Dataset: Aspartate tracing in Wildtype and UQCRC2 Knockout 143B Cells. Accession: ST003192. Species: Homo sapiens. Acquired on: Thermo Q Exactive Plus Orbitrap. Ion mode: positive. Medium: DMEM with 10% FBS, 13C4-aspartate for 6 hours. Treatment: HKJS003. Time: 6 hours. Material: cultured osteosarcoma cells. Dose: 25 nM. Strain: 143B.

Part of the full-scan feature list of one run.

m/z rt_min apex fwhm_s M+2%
88.076 12.20 9.4e6 31 -
171.149 12.20 7.8e6 22 -
149.023 12.20 1.6e6 136 -
74.097 12.22 7.9e6 9 -
119.086 12.22 5.1e5 13 -
98.984 12.27 1.5e6 20 -
74.097 12.32 8.4e6 15 -
149.023 12.35 1.5e6 13 -
119.086 12.35 4.7e5 7 -
98.984 12.40 1.4e6 7 -
171.149 12.42 7.6e6 15 -
119.086 12.42 5.2e5 9 -
147.113 12.49 3.3e6 10 -
74.097 12.54 8.5e6 13 -
246.181 12.54 7.6e5 22 -
130.086 12.57 2.6e6 22 -
98.984 12.57 1.5e6 31 -
84.081 12.57 1.3e6 22 -
147.113 12.59 3.8e6 13 -
119.086 12.59 5.1e5 6 -
114.091 12.61 6.7e5 17 -
322.076 12.78 1.7e6 17 4
344.058 12.78 8.5e5 17 -
367.134 12.78 3.6e5 15 -
304.066 12.78 3.0e5 15 -
118.086 12.83 1.1e6 67 -
171.149 12.86 7.8e6 29 -
113.107 12.86 1.7e6 36 -
88.076 12.88 9.4e6 44 -
123.055 12.88 4.2e6 282 -
149.023 12.88 1.7e6 84 -
114.091 12.88 7.3e5 45 -
119.086 12.88 6.2e5 17 -
119.086 12.98 6.1e5 17 -
74.097 13.07 8.3e6 16 -
175.119 13.12 1.2e7 25 -
137.065 13.15 3.2e5 28 -
137.071 13.20 3.9e7 38 -
138.068 13.20 3.3e5 35 -
90.092 13.22 4.3e5 7 -
119.086 13.24 6.1e5 13 -
94.065 13.24 2.9e5 38 -
88.076 13.27 9.3e6 15 -
74.097 13.27 8.4e6 17 -
137.066 13.27 2.6e5 16 -
113.107 13.29 1.8e6 13 -
146.980 13.36 2.9e5 130 -
171.149 13.41 7.5e6 7 -
74.097 13.49 7.8e6 7 -
88.076 13.53 9.5e6 45 -
171.149 13.56 7.7e6 7 -
74.097 13.61 7.5e6 6 -
119.086 13.61 5.5e5 9 -
119.086 13.85 5.4e5 12 -
74.097 13.97 7.5e6 7 -
119.086 14.00 6.0e5 15 -
113.107 14.17 1.6e6 37 -
114.091 14.17 6.7e5 12 -
88.076 14.29 9.2e6 9 -
215.153 14.39 3.1e5 6 -
114.091 14.43 7.3e5 23 -
119.086 14.43 6.0e5 23 -
171.149 14.46 7.7e6 67 -
98.984 14.56 1.5e6 60 -
157.079 14.63 2.8e5 9 -
88.076 14.68 1.0e7 13 -
74.097 14.68 9.5e6 6 -
114.091 14.78 7.3e5 19 -
149.023 14.85 1.7e6 95 -
119.086 14.85 6.1e5 26 -
88.076 14.87 9.7e6 4 -
74.097 14.90 8.9e6 9 -
90.092 14.90 4.6e5 98 -
88.076 14.92 9.9e6 13 -
119.086 15.12 6.5e5 13 -
171.149 15.14 7.8e6 28 -
74.097 15.16 9.3e6 13 -
88.076 15.21 9.6e6 9 -
98.984 15.26 1.4e6 39 -
171.149 15.29 7.7e6 22 -
113.107 15.31 2.0e6 82 -
157.079 15.31 3.2e5 6 -
119.086 15.41 6.6e5 20 -
74.097 15.55 9.8e6 6 -
119.086 15.60 6.5e5 18 -
98.984 15.65 1.5e6 15 -
88.076 15.68 1.0e7 6 -
171.149 15.68 8.0e6 18 -
114.091 15.68 7.8e5 50 -
157.079 15.72 3.5e5 6 -
74.097 15.77 9.4e6 9 -
127.015 15.92 3.6e5 427 -
119.086 15.94 6.3e5 9 -
171.149 15.99 7.5e6 15 -
114.091 16.06 7.4e5 9 -
157.079 16.06 4.0e5 9 -
119.086 16.09 6.8e5 15 -
98.984 16.11 1.5e6 45 -
171.149 16.23 7.7e6 7 -
